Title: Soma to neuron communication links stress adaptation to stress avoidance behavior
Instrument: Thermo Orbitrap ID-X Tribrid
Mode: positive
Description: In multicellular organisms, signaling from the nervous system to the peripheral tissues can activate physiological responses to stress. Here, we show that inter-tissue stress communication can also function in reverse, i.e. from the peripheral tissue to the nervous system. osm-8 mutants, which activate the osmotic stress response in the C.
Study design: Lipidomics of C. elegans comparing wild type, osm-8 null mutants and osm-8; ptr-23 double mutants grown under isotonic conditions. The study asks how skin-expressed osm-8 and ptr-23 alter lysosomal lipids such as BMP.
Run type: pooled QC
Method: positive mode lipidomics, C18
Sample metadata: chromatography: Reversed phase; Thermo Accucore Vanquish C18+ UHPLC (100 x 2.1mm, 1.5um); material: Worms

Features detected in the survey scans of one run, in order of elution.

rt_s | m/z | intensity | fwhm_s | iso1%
744 | 730.5379 | 6.5e5 | 9 | 45
744 | 668.6181 | 2.7e5 | 12 | 51
744 | 772.6699 | 2.3e5 | 8 | -
744 | 810.5428 | 2.1e5 | 17 | 72
744 | 405.4452 | 2.0e5 | 9 | -
744 | 876.5697 | 1.8e5 | 15 | 50
744 | 795.0663 | 1.8e5 | 12 | -
744 | 465.4664 | 1.7e5 | 8 | -
744 | 889.7002 | 1.6e5 | 20 | -
746 | 658.5984 | 6.0e5 | 9 | 46
746 | 635.5218 | 2.9e5 | 9 | 41
746 | 613.5400 | 2.5e5 | 8 | 32
746 | 656.5826 | 2.2e5 | 8 | 50
746 | 1407.1005 | 1.8e5 | 8 | 115
747 | 671.5930 | 1.5e5 | 8 | -
749 | 736.5278 | 1.2e6 | 8 | 45
749 | 796.5850 | 7.3e5 | 8 | -
749 | 678.5073 | 1.9e5 | 8 | 42
749 | 762.5422 | 1.4e5 | 9 | -
750 | 656.5249 | 1.6e6 | 11 | 48
750 | 792.5533 | 9.5e5 | 9 | 50
750 | 808.5846 | 5.6e5 | 9 | 49
750 | 396.4198 | 2.7e5 | 8 | -
750 | 682.5398 | 2.6e5 | 9 | 49
750 | 644.5460 | 2.4e5 | 9 | 50
750 | 768.5894 | 1.6e5 | 9 | 50
754 | 842.6368 | 1.9e5 | 9 | 53
755 | 734.5693 | 1.6e6 | 9 | 48
755 | 1028.5946 | 1.9e5 | 14 | 75
755 | 1041.5903 | 1.7e5 | 12 | 83
757 | 788.5195 | 7.2e5 | 11 | 49
757 | 711.5664 | 6.2e5 | 9 | 43
757 | 1000.5635 | 3.0e5 | 14 | 74
757 | 853.6429 | 1.8e5 | 9 | -
757 | 766.4918 | 1.8e5 | 9 | 45
757 | 776.6606 | 1.8e5 | 8 | 45
758 | 618.5091 | 9.2e5 | 9 | 43
758 | 759.6344 | 6.0e5 | 9 | 46
758 | 731.6061 | 4.0e5 | 9 | 46
758 | 497.5291 | 3.6e5 | 9 | 30
758 | 461.5080 | 2.7e5 | 9 | -
758 | 818.6381 | 2.5e5 | 18 | 46
758 | 781.6160 | 2.3e5 | 9 | 47
758 | 629.5712 | 2.0e5 | 9 | -
758 | 804.6919 | 1.9e5 | 9 | 46
760 | 762.5914 | 6.5e5 | 18 | -
761 | 782.5656 | 3.6e5 | 17 | -
761 | 344.2068 | 2.0e5 | 40 | -
761 | 822.6519 | 1.9e5 | 6 | 51
761 | 822.5597 | 1.8e5 | 6 | -
763 | 844.5821 | 1.6e6 | 9 | 55
763 | 880.6534 | 1.4e6 | 9 | 56
764 | 704.5224 | 1.4e6 | 12 | 47
766 | 763.6323 | 2.7e5 | 11 | 52
766 | 300.1805 | 2.1e5 | 41 | -
766 | 790.5360 | 1.9e5 | 11 | 46
769 | 446.3111 | 1.6e5 | 32 | -
769 | 858.5975 | 1.5e5 | 9 | 49
770 | 816.6222 | 3.5e5 | 9 | 47
770 | 848.6158 | 3.4e5 | 9 | 61
770 | 833.6036 | 2.6e5 | 9 | 49
770 | 724.5274 | 2.4e5 | 9 | 48
770 | 803.6267 | 1.5e5 | 12 | 46
772 | 832.5824 | 3.8e5 | 12 | 33
772 | 868.6535 | 2.7e5 | 11 | 61
772 | 392.2643 | 2.4e5 | 38 | -
773 | 752.5199 | 4.6e5 | 11 | 43
773 | 1460.0691 | 3.5e5 | 9 | 102
773 | 462.2697 | 1.6e5 | 44 | -
773 | 422.2748 | 1.5e5 | 32 | -
775 | 646.5981 | 1.0e6 | 9 | 43
775 | 497.5292 | 8.6e5 | 9 | 37
775 | 651.5535 | 7.0e5 | 9 | 41
775 | 629.5715 | 5.0e5 | 9 | 39
775 | 461.5081 | 4.5e5 | 9 | 30
775 | 674.6295 | 4.3e5 | 9 | 50
775 | 390.2486 | 3.8e5 | 35 | 21
775 | 770.6053 | 3.7e5 | 11 | 45
775 | 290.1598 | 3.0e5 | 44 | -
775 | 464.2853 | 2.5e5 | 34 | -
775 | 418.2435 | 2.4e5 | 46 | -
775 | 1422.0534 | 2.1e5 | 6 | 69
775 | 404.2278 | 1.9e5 | 43 | -
775 | 478.3009 | 1.9e5 | 32 | -
775 | 450.3061 | 1.7e5 | 29 | -
775 | 450.2697 | 1.6e5 | 38 | -
775 | 506.3323 | 1.6e5 | 27 | -
775 | 478.3890 | 1.6e5 | 29 | -
775 | 330.2275 | 1.5e5 | 41 | -
776 | 436.3421 | 8.4e5 | 29 | 27
776 | 346.2224 | 4.5e5 | 40 | -
776 | 364.2330 | 4.3e5 | 30 | -
776 | 406.2435 | 4.3e5 | 40 | 19
776 | 420.2592 | 3.9e5 | 35 | 22
776 | 350.2173 | 3.7e5 | 29 | -
776 | 404.2642 | 3.7e5 | 30 | 21
776 | 408.2591 | 3.4e5 | 29 | 21
776 | 448.2904 | 3.3e5 | 29 | 25
776 | 334.2224 | 3.3e5 | 30 | -
776 | 413.2661 | 2.9e5 | 29 | -
776 | 306.1911 | 2.9e5 | 29 | -
776 | 302.1962 | 2.7e5 | 41 | -
776 | 352.2330 | 2.5e5 | 29 | -
776 | 332.2068 | 2.5e5 | 38 | -
776 | 348.2380 | 2.5e5 | 30 | -
776 | 1034.7978 | 2.5e5 | 9 | 57
776 | 388.2693 | 2.4e5 | 41 | -
776 | 360.2381 | 2.4e5 | 38 | -
776 | 320.2067 | 2.3e5 | 41 | -
776 | 462.3061 | 2.1e5 | 34 | -
776 | 434.2747 | 2.1e5 | 37 | -
776 | 476.2852 | 2.0e5 | 37 | -
776 | 374.2537 | 2.0e5 | 38 | -
776 | 360.2017 | 1.9e5 | 44 | -
776 | 434.2384 | 1.8e5 | 40 | -
776 | 446.2747 | 1.8e5 | 34 | 29
776 | 290.1962 | 1.8e5 | 29 | -
776 | 418.2798 | 1.8e5 | 37 | -
776 | 318.2275 | 1.5e5 | 29 | -
776 | 632.5251 | 1.5e5 | 11 | -
776 | 492.2802 | 1.5e5 | 35 | -
776 | 466.3010 | 1.5e5 | 23 | -
778 | 754.5380 | 1.3e6 | 9 | 48
778 | 738.5433 | 4.5e5 | 8 | 42
778 | 376.2329 | 3.8e5 | 43 | -
778 | 782.6046 | 3.0e5 | 9 | -
778 | 432.2955 | 2.6e5 | 37 | -
778 | 316.2118 | 2.3e5 | 46 | -
778 | 774.6818 | 2.1e5 | 8 | 55
778 | 438.2696 | 1.6e5 | 27 | -
778 | 378.2485 | 1.6e5 | 32 | -
779 | 762.5444 | 3.1e5 | 8 | 44
779 | 803.5918 | 2.1e5 | 14 | -
781 | 761.6160 | 1.6e6 | 9 | 53
781 | 734.5692 | 1.5e6 | 9 | 46
781 | 726.5048 | 2.3e5 | 9 | 36
782 | 538.5194 | 1.9e5 | 8 | -
782 | 885.7049 | 1.9e5 | 9 | 39
782 | 836.5566 | 1.5e5 | 8 | -
784 | 782.5665 | 1.0e6 | 17 | 43
784 | 818.6376 | 8.1e5 | 11 | 51
784 | 1464.0996 | 3.1e5 | 9 | 101
784 | 798.5606 | 2.2e5 | 9 | 43
786 | 682.5402 | 7.6e5 | 17 | 51
786 | 1434.0536 | 3.2e5 | 8 | 64
787 | 1490.1155 | 9.7e5 | 9 | 94
787 | 1460.0680 | 3.9e5 | 8 | 79
789 | 822.6007 | 1.7e6 | 11 | 55
789 | 786.5382 | 2.5e5 | 15 | 60
789 | 887.7194 | 2.0e5 | 14 | 55
790 | 785.0848 | 2.1e5 | 9 | -
790 | 820.6054 | 1.6e5 | 6 | -
792 | 794.5898 | 1.6e6 | 11 | 52
792 | 786.5626 | 8.0e5 | 11 | 37
792 | 797.5906 | 4.1e5 | 11 | 91
792 | 786.6612 | 4.0e5 | 11 | 30
792 | 605.5500 | 3.5e5 | 9 | 36
792 | 873.7057 | 3.0e5 | 17 | 54
792 | 777.5644 | 2.8e5 | 8 | 55
792 | 903.7144 | 2.2e5 | 15 | 50
792 | 1190.3872 | 2.1e5 | 9 | 109
792 | 449.4716 | 1.8e5 | 8 | -
793 | 786.6748 | 1.8e5 | 11 | -
796 | 824.5586 | 1.8e5 | 18 | -
796 | 644.5247 | 1.6e5 | 11 | 55
798 | 768.5529 | 2.1e5 | 12 | -
799 | 1472.0683 | 1.7e5 | 8 | 94
801 | 752.5201 | 3.2e5 | 12 | 38
801 | 820.6219 | 1.4e5 | 9 | -
802 | 692.5224 | 9.1e5 | 9 | 35
802 | 726.5432 | 7.2e5 | 9 | 48
804 | 793.6425 | 1.2e6 | 11 | 52
805 | 374.2538 | 2.3e5 | 34 | -
805 | 344.2068 | 2.0e5 | 88 | -
807 | 362.2173 | 7.4e5 | 59 | 19
807 | 748.5855 | 5.5e5 | 11 | 44
807 | 413.2662 | 4.8e5 | 26 | 26
807 | 816.5877 | 3.3e5 | 8 | 54
807 | 348.2017 | 2.2e5 | 55 | -
807 | 374.2173 | 2.1e5 | 55 | -
807 | 476.2853 | 1.6e5 | 55 | -
807 | 852.6586 | 1.6e5 | 11 | 49
807 | 330.2275 | 1.5e5 | 41 | -
807 | 416.2643 | 1.5e5 | 38 | -
807 | 494.2959 | 1.4e5 | 56 | -
808 | 836.6160 | 1.4e6 | 11 | 61
808 | 764.5589 | 8.9e5 | 9 | 43
808 | 406.2435 | 4.9e5 | 49 | 22
808 | 376.2330 | 4.1e5 | 53 | -
808 | 390.2486 | 4.1e5 | 50 | -
808 | 448.2905 | 3.8e5 | 32 | 21
808 | 788.5807 | 3.1e5 | 9 | 46
808 | 388.2694 | 2.5e5 | 40 | -
808 | 805.6066 | 2.4e5 | 9 | 46
808 | 434.2748 | 2.1e5 | 50 | -
808 | 802.5355 | 2.1e5 | 9 | 46
808 | 422.2748 | 1.9e5 | 37 | -
808 | 450.2697 | 1.9e5 | 43 | -
808 | 388.2330 | 1.9e5 | 55 | -
810 | 346.2224 | 5.2e5 | 52 | 21
810 | 364.2330 | 4.9e5 | 26 | 18
810 | 350.2174 | 3.9e5 | 30 | -
810 | 352.2330 | 2.9e5 | 18 | -
810 | 392.2644 | 2.8e5 | 27 | -
810 | 436.2541 | 2.5e5 | 65 | -
810 | 610.1843 | 2.3e5 | 11 | 46
810 | 446.2748 | 2.2e5 | 26 | -
810 | 432.2955 | 2.2e5 | 40 | -
810 | 833.6384 | 2.0e5 | 9 | 62
810 | 402.2486 | 2.0e5 | 59 | 25
810 | 1034.7978 | 1.9e5 | 9 | 64
810 | 446.3112 | 1.7e5 | 30 | -
810 | 406.2799 | 1.6e5 | 41 | -
810 | 506.3323 | 1.6e5 | 37 | -
810 | 330.1911 | 1.5e5 | 53 | -
811 | 784.5852 | 1.0e6 | 9 | 51
811 | 436.3421 | 9.1e5 | 35 | 27
811 | 420.2592 | 4.2e5 | 49 | 21
811 | 408.2592 | 4.1e5 | 24 | 19
811 | 404.2642 | 3.8e5 | 50 | 23
811 | 334.2224 | 3.6e5 | 29 | -
811 | 332.2068 | 3.0e5 | 40 | 17
811 | 464.2853 | 3.0e5 | 26 | 22
811 | 832.5827 | 2.9e5 | 9 | 51
811 | 306.1911 | 2.8e5 | 29 | -
811 | 348.2381 | 2.6e5 | 34 | -
811 | 632.5250 | 2.3e5 | 17 | 46
811 | 462.3061 | 2.1e5 | 41 | -
811 | 290.1962 | 2.0e5 | 20 | -
811 | 418.2799 | 2.0e5 | 53 | -
811 | 288.1805 | 2.0e5 | 58 | -
811 | 478.3011 | 1.9e5 | 30 | -
811 | 460.2905 | 1.8e5 | 49 | -
811 | 432.2591 | 1.7e5 | 58 | -
811 | 806.5673 | 1.7e5 | 9 | 46
811 | 450.3061 | 1.7e5 | 30 | -
811 | 386.2538 | 1.5e5 | 37 | -
811 | 868.6534 | 1.5e5 | 9 | 61
811 | 378.2486 | 1.4e5 | 44 | -
813 | 738.5435 | 4.1e5 | 9 | 41
813 | 360.2381 | 2.4e5 | 64 | 19
813 | 300.1805 | 1.9e5 | 55 | -
813 | 462.2697 | 1.8e5 | 58 | -
813 | 700.5277 | 1.8e5 | 9 | 40
813 | 466.3010 | 1.5e5 | 24 | -
814 | 658.5201 | 1.9e5 | 6 | -
814 | 778.5355 | 1.8e5 | 11 | 55
816 | 746.5697 | 5.5e5 | 14 | 44
817 | 794.5685 | 5.7e5 | 11 | 51
817 | 830.6380 | 3.4e5 | 8 | 48
817 | 790.5355 | 2.7e5 | 9 | 52
817 | 818.6385 | 2.3e5 | 9 | -
817 | 870.5985 | 2.0e5 | 8 | 47
819 | 658.5405 | 8.3e5 | 9 | 42
819 | 870.6690 | 6.5e5 | 12 | 66
819 | 669.3342 | 4.7e5 | 8 | 23
819 | 821.6032 | 2.9e5 | 11 | -
819 | 873.7053 | 2.5e5 | 9 | 69
819 | 478.3891 | 2.4e5 | 30 | 29
819 | 682.5402 | 1.8e5 | 6 | -
819 | 829.6066 | 1.6e5 | 9 | -
819 | 859.6896 | 1.6e5 | 9 | 51
819 | 887.7208 | 1.5e5 | 8 | 44
821 | 834.5980 | 1.2e6 | 11 | 58
821 | 808.6199 | 5.3e5 | 9 | 48
821 | 778.5957 | 5.0e5 | 9 | 51
821 | 568.5301 | 1.7e5 | 8 | -
821 | 899.7208 | 1.7e5 | 8 | 74
822 | 550.6285 | 6.2e5 | 11 | 39
822 | 764.5588 | 4.6e5 | 9 | 53
822 | 649.4804 | 4.4e5 | 8 | 47
822 | 672.5564 | 3.1e5 | 8 | 54
822 | 768.5886 | 1.5e5 | 8 | -
824 | 776.5584 | 3.4e5 | 8 | 52
824 | 824.6566 | 1.8e5 | 6 | -
824 | 911.7206 | 1.6e5 | 12 | 50
825 | 882.6690 | 1.7e6 | 9 | 54
825 | 728.5589 | 9.2e5 | 9 | 49
827 | 772.5250 | 6.6e5 | 11 | 48
827 | 692.5224 | 4.8e5 | 9 | 49
827 | 620.5247 | 2.0e5 | 9 | 31
828 | 770.6054 | 5.9e5 | 11 | 50
830 | 941.6799 | 1.6e5 | 9 | 58
830 | 837.6467 | 1.5e5 | 8 | 47
831 | 1468.0733 | 5.0e5 | 8 | 88
831 | 664.5276 | 1.5e5 | 9 | -
831 | 1474.0839 | 1.5e5 | 9 | 106
833 | 1494.0885 | 3.3e5 | 6 | 89
834 | 806.6376 | 3.4e5 | 9 | 54
834 | 1436.0686 | 3.4e5 | 11 | 92
836 | 1488.0997 | 1.2e6 | 8 | 92
836 | 1462.0844 | 1.1e6 | 9 | 99
836 | 766.5355 | 5.3e5 | 14 | 40
837 | 1492.1313 | 6.7e5 | 9 | 86
837 | 740.5199 | 2.7e5 | 18 | -
837 | 836.6163 | 2.1e5 | 12 | 64
839 | 745.6216 | 1.5e6 | 11 | 46
839 | 796.5822 | 1.4e6 | 11 | 49
839 | 774.6373 | 2.8e5 | 8 | -
840 | 729.4249 | 4.2e5 | 14 | -
840 | 794.6054 | 3.6e5 | 9 | 60
840 | 702.5432 | 2.5e5 | 8 | 50
840 | 774.5630 | 1.9e5 | 11 | -
843 | 483.4771 | 4.2e5 | 9 | 38
843 | 405.4454 | 1.6e5 | 8 | -
845 | 798.0930 | 2.3e5 | 6 | -
845 | 873.7052 | 2.1e5 | 9 | 69
849 | 794.5661 | 2.3e5 | 12 | -
851 | 706.5359 | 9.3e5 | 8 | -
851 | 810.6001 | 7.9e5 | 6 | 43
851 | 740.5593 | 7.1e5 | 6 | 52
851 | 770.6060 | 6.9e5 | 9 | 39
851 | 758.5686 | 5.7e5 | 8 | -
851 | 1437.0459 | 5.1e5 | 14 | -
851 | 608.5253 | 4.4e5 | 9 | -
851 | 339.2892 | 3.6e5 | 9 | -
851 | 1070.7574 | 3.2e5 | 9 | 76
851 | 708.5516 | 2.5e5 | 11 | -
852 | 1347.8818 | 1.7e6 | 11 | 102
852 | 1325.8994 | 1.4e6 | 8 | 91
852 | 722.5272 | 1.4e6 | 11 | 35
852 | 758.6063 | 1.0e6 | 9 | 46
852 | 772.5843 | 5.1e5 | 12 | -
852 | 1476.0652 | 3.2e5 | 8 | -
852 | 551.3273 | 3.0e5 | 9 | -
852 | 1406.9983 | 2.7e5 | 8 | -
852 | 694.4942 | 2.7e5 | 11 | -
852 | 730.5383 | 2.1e5 | 8 | -
854 | 663.4164 | 1.6e6 | 8 | -
854 | 794.5858 | 1.5e6 | 12 | 60
854 | 720.5113 | 1.4e6 | 9 | -
854 | 1463.0621 | 1.2e6 | 9 | 76
854 | 684.5563 | 8.6e5 | 8 | 70
854 | 680.4299 | 7.5e5 | 8 | -
854 | 862.6316 | 7.0e5 | 8 | 36
854 | 608.3927 | 5.7e5 | 8 | -
854 | 607.3915 | 5.5e5 | 8 | -
854 | 808.6206 | 4.4e5 | 9 | -
854 | 793.5639 | 4.3e5 | 11 | -
854 | 778.5903 | 4.1e5 | 9 | -
854 | 806.6058 | 3.6e5 | 6 | -
854 | 774.5406 | 3.4e5 | 9 | -
854 | 701.4090 | 2.5e5 | 9 | -
854 | 607.3746 | 2.3e5 | 6 | -
854 | 680.0031 | 2.0e5 | 6 | -
854 | 311.2944 | 1.8e5 | 35 | -
854 | 1363.8561 | 1.7e5 | 11 | -
856 | 1439.0841 | 1.2e6 | 6 | -
856 | 723.5129 | 1.2e6 | 14 | 23
856 | 741.5775 | 6.7e5 | 12 | -
856 | 809.6248 | 3.9e5 | 6 | -
856 | 806.5681 | 2.5e5 | 8 | -
856 | 1380.9844 | 2.5e5 | 9 | 127
856 | 786.5357 | 2.1e5 | 17 | -
856 | 646.5403 | 1.8e5 | 11 | -
857 | 797.6138 | 8.5e5 | 8 | 32
857 | 656.5826 | 2.9e5 | 6 | -
857 | 1493.1622 | 1.8e5 | 6 | -
859 | 748.5847 | 9.8e5 | 11 | 41
859 | 740.5202 | 2.1e5 | 6 | -
860 | 1321.0444 | 9.9e5 | 6 | 92
860 | 497.5291 | 6.4e5 | 9 | 43
860 | 1349.0758 | 5.5e5 | 6 | 97
860 | 1325.9998 | 5.1e5 | 6 | 86
860 | 1304.0183 | 4.3e5 | 6 | 115
860 | 644.6189 | 4.1e5 | 8 | 43
860 | 461.5081 | 3.3e5 | 8 | -
860 | 627.5921 | 2.7e5 | 6 | 49
862 | 1441.1811 | 8.6e5 | 8 | 83
862 | 1282.1354 | 8.3e5 | 6 | 88
862 | 1415.1648 | 6.0e5 | 8 | 99
862 | 760.5850 | 5.7e5 | 9 | 40
862 | 1463.1613 | 2.6e5 | 8 | 101
862 | 797.5877 | 2.5e5 | 12 | -
862 | 1437.1434 | 2.4e5 | 8 | -
862 | 771.6362 | 2.0e5 | 8 | -
863 | 433.4767 | 1.1e6 | 8 | 27
863 | 742.6920 | 9.1e5 | 8 | 49
863 | 632.5250 | 9.1e5 | 9 | 54
863 | 1304.1179 | 8.7e5 | 8 | 88
863 | 714.6605 | 5.4e5 | 8 | 52
863 | 1327.1936 | 5.3e5 | 6 | 68
863 | 700.6452 | 5.1e5 | 8 | 55
863 | 620.5248 | 2.8e5 | 21 | 45
863 | 679.5271 | 2.4e5 | 6 | -
863 | 451.4873 | 2.4e5 | 8 | -
863 | 776.5803 | 2.0e5 | 8 | -
863 | 769.6075 | 1.7e5 | 8 | -
865 | 446.3112 | 1.5e5 | 23 | -
865 | 804.5511 | 1.5e5 | 8 | -
866 | 686.5720 | 1.4e6 | 9 | 47
866 | 663.4957 | 1.2e6 | 8 | 45
866 | 796.6210 | 9.0e5 | 9 | 47
866 | 478.3890 | 2.5e5 | 24 | -
866 | 302.1962 | 2.4e5 | 26 | -
866 | 478.3010 | 2.0e5 | 24 | -
866 | 418.2799 | 1.8e5 | 23 | -
866 | 641.5147 | 1.6e5 | 11 | -
868 | 408.2591 | 3.4e5 | 24 | -
868 | 388.2694 | 2.2e5 | 23 | -
